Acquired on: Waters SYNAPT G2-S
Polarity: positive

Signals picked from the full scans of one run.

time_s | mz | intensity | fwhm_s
110 | 431.215 | 4.6e2 | 19
110 | 389.248 | 4.6e2 | 7
110 | 523.026 | 4.5e2 | 9
111 | 301.076 | 2.0e3 | 39
111 | 299.100 | 7.8e2 | 10
111 | 167.086 | 7.8e2 | 14
111 | 305.109 | 7.2e2 | 11
111 | 224.128 | 6.2e2 | 28
111 | 238.091 | 5.2e2 | 10
112 | 146.060 | 6.0e3 | 11
112 | 463.203 | 1.4e3 | 30
112 | 375.187 | 1.0e3 | 15
112 | 342.213 | 9.0e2 | 12
112 | 403.075 | 7.5e2 | 14
112 | 295.159 | 6.5e2 | 15
112 | 334.163 | 6.1e2 | 10
112 | 425.059 | 5.6e2 | 10
112 | 158.089 | 4.3e2 | 17
113 | 259.069 | 1.0e3 | 12
113 | 413.164 | 8.3e2 | 7
113 | 282.138 | 7.6e2 | 7
113 | 193.930 | 7.3e2 | 72
113 | 402.243 | 6.5e2 | 12
113 | 405.198 | 5.0e2 | 10
113 | 420.790 | 4.8e2 | 18
114 | 316.137 | 3.9e3 | 16
114 | 374.239 | 1.2e3 | 10
114 | 422.212 | 1.1e3 | 16
114 | 209.092 | 7.5e2 | 15
114 | 396.099 | 6.3e2 | 8
114 | 454.193 | 6.3e2 | 10
114 | 310.135 | 5.2e2 | 8
114 | 400.248 | 4.7e2 | 13
115 | 258.134 | 5.1e3 | 17
115 | 248.149 | 1.4e3 | 7
115 | 368.106 | 1.3e3 | 9
115 | 340.149 | 7.3e2 | 17
115 | 225.064 | 5.3e2 | 10
115 | 354.034 | 4.9e2 | 10
116 | 195.076 | 9.2e3 | 10
116 | 294.154 | 4.7e3 | 15
116 | 125.071 | 1.1e3 | 25
116 | 184.097 | 9.4e2 | 40
116 | 153.065 | 8.6e2 | 15
116 | 279.677 | 8.2e2 | 11
117 | 221.092 | 8.3e3 | 9
117 | 175.087 | 4.1e3 | 9
117 | 197.129 | 2.4e3 | 28
117 | 157.076 | 2.2e3 | 10
117 | 130.057 | 2.0e3 | 15
117 | 243.075 | 1.3e3 | 12
117 | 199.108 | 1.1e3 | 11
117 | 176.091 | 9.9e2 | 15
117 | 132.045 | 9.6e2 | 9
117 | 450.255 | 6.8e2 | 22
117 | 161.096 | 6.1e2 | 53
118 | 203.139 | 5.3e3 | 9
118 | 225.121 | 3.2e3 | 10
118 | 158.060 | 2.4e3 | 10
118 | 418.265 | 1.7e3 | 6
118 | 466.240 | 9.1e2 | 8
119 | 368.229 | 1.2e3 | 11
119 | 383.153 | 1.1e3 | 26
119 | 307.045 | 8.9e2 | 9
119 | 231.116 | 8.1e2 | 7
119 | 309.203 | 5.2e2 | 8
119 | 230.081 | 4.9e2 | 14
120 | 243.134 | 9.2e3 | 31
120 | 359.265 | 7.4e2 | 11
120 | 383.228 | 5.9e2 | 9
120 | 409.180 | 5.3e2 | 26
120 | 285.133 | 5.1e2 | 7
121 | 342.156 | 1.8e3 | 9
121 | 301.129 | 6.3e2 | 6
121 | 389.206 | 4.7e2 | 19
122 | 333.192 | 1.6e3 | 6
122 | 202.107 | 1.3e3 | 33
122 | 356.143 | 7.2e2 | 26
122 | 160.076 | 5.9e2 | 13
122 | 328.148 | 5.8e2 | 12
122 | 264.085 | 5.3e2 | 8
124 | 269.113 | 7.0e3 | 9
124 | 220.118 | 5.5e3 | 34
124 | 242.100 | 5.2e3 | 39
124 | 401.926 | 8.7e2 | 22
125 | 272.020 | 5.3e3 | 20
125 | 370.052 | 4.4e3 | 9
125 | 228.030 | 3.8e3 | 20
125 | 223.108 | 8.5e2 | 8
125 | 388.209 | 7.7e2 | 17
125 | 392.033 | 5.5e2 | 10
125 | 391.184 | 5.4e2 | 6
125 | 417.139 | 4.5e2 | 32
126 | 204.033 | 6.1e3 | 21
126 | 148.061 | 3.7e3 | 9
126 | 490.002 | 1.2e3 | 8
126 | 248.092 | 1.1e3 | 21
126 | 305.109 | 8.2e2 | 11
126 | 341.098 | 6.2e2 | 7
126 | 511.982 | 5.6e2 | 8
126 | 397.057 | 5.4e2 | 9
126 | 330.104 | 5.1e2 | 10
126 | 474.283 | 4.5e2 | 7
126 | 259.968 | 4.4e2 | 18
127 | 232.027 | 2.6e3 | 20
127 | 135.030 | 1.0e3 | 10
127 | 376.172 | 9.1e2 | 7
127 | 232.097 | 8.3e2 | 20
127 | 112.022 | 7.5e2 | 17
127 | 217.064 | 7.4e2 | 13
127 | 423.907 | 7.3e2 | 27
127 | 398.154 | 6.9e2 | 7
127 | 271.153 | 6.9e2 | 12
127 | 383.219 | 6.0e2 | 19
128 | 306.081 | 8.6e3 | 10
128 | 403.230 | 3.2e3 | 9
128 | 133.061 | 2.2e3 | 12
128 | 140.017 | 1.8e3 | 19
128 | 322.055 | 1.2e3 | 11
128 | 158.027 | 1.1e3 | 21
128 | 294.002 | 7.0e2 | 16
128 | 574.164 | 6.8e2 | 5
129 | 263.103 | 3.7e3 | 9
129 | 307.044 | 2.8e3 | 12
129 | 246.076 | 1.0e3 | 19
129 | 411.021 | 8.5e2 | 10
129 | 272.160 | 6.4e2 | 21
129 | 196.106 | 5.9e2 | 7
130 | 302.111 | 8.7e3 | 8
130 | 409.133 | 3.2e3 | 8
130 | 159.028 | 2.4e3 | 11
130 | 559.151 | 2.3e3 | 7
130 | 387.271 | 1.6e3 | 18
130 | 387.150 | 1.5e3 | 9
130 | 318.107 | 1.2e3 | 7
130 | 303.957 | 9.8e2 | 22
130 | 466.155 | 6.8e2 | 8
130 | 174.039 | 6.2e2 | 8
130 | 167.118 | 6.2e2 | 9
130 | 529.082 | 5.6e2 | 7
130 | 119.044 | 5.2e2 | 7
130 | 139.062 | 4.7e2 | 12
131 | 195.113 | 5.4e3 | 11
131 | 194.129 | 3.8e3 | 10
131 | 237.135 | 1.2e3 | 11
131 | 395.156 | 5.5e2 | 5
131 | 344.181 | 5.1e2 | 10
131 | 431.113 | 4.6e2 | 5
132 | 316.163 | 1.9e3 | 10
132 | 261.085 | 1.8e3 | 9
132 | 239.103 | 1.7e3 | 8
132 | 129.102 | 1.2e3 | 10
132 | 271.103 | 1.1e3 | 10
132 | 296.124 | 7.7e2 | 10
132 | 599.089 | 7.6e2 | 10
132 | 293.096 | 5.2e2 | 14
133 | 155.082 | 1.6e3 | 10
133 | 193.097 | 7.3e2 | 12
133 | 395.200 | 5.2e2 | 21
134 | 211.105 | 4.5e3 | 7
134 | 189.123 | 3.6e3 | 8
134 | 437.251 | 9.9e2 | 7
134 | 233.089 | 7.0e2 | 10
134 | 310.131 | 5.4e2 | 9
135 | 445.889 | 6.4e2 | 28
136 | 402.246 | 1.9e3 | 8
136 | 315.080 | 6.8e2 | 22
136 | 252.040 | 6.2e2 | 8
137 | 203.139 | 4.6e3 | 9
137 | 225.122 | 3.4e3 | 9
137 | 203.053 | 1.6e3 | 58
137 | 361.172 | 1.3e3 | 12
137 | 292.130 | 4.9e2 | 13
138 | 383.153 | 1.7e3 | 8
138 | 294.149 | 6.8e2 | 10
138 | 293.106 | 5.7e2 | 7
138 | 396.186 | 4.9e2 | 11
139 | 230.114 | 4.3e3 | 7
140 | 229.118 | 1.6e3 | 19
140 | 270.114 | 7.7e2 | 22
140 | 356.199 | 6.8e2 | 10
140 | 324.118 | 6.2e2 | 9
140 | 384.142 | 5.1e2 | 5
141 | 201.124 | 3.4e3 | 19
141 | 318.166 | 8.5e2 | 13
142 | 136.926 | 5.9e2 | 70
144 | 247.129 | 7.7e3 | 19
144 | 269.111 | 6.1e3 | 18
144 | 355.197 | 2.2e3 | 11
144 | 257.113 | 1.7e3 | 12
144 | 416.286 | 1.4e3 | 7
144 | 310.136 | 1.1e3 | 6
144 | 212.092 | 8.5e2 | 12
144 | 326.133 | 7.2e2 | 17
144 | 310.101 | 6.5e2 | 9
144 | 187.108 | 6.0e2 | 13
144 | 183.113 | 5.8e2 | 26
144 | 383.229 | 5.1e2 | 9
144 | 316.188 | 5.0e2 | 11
145 | 345.234 | 1.3e3 | 5
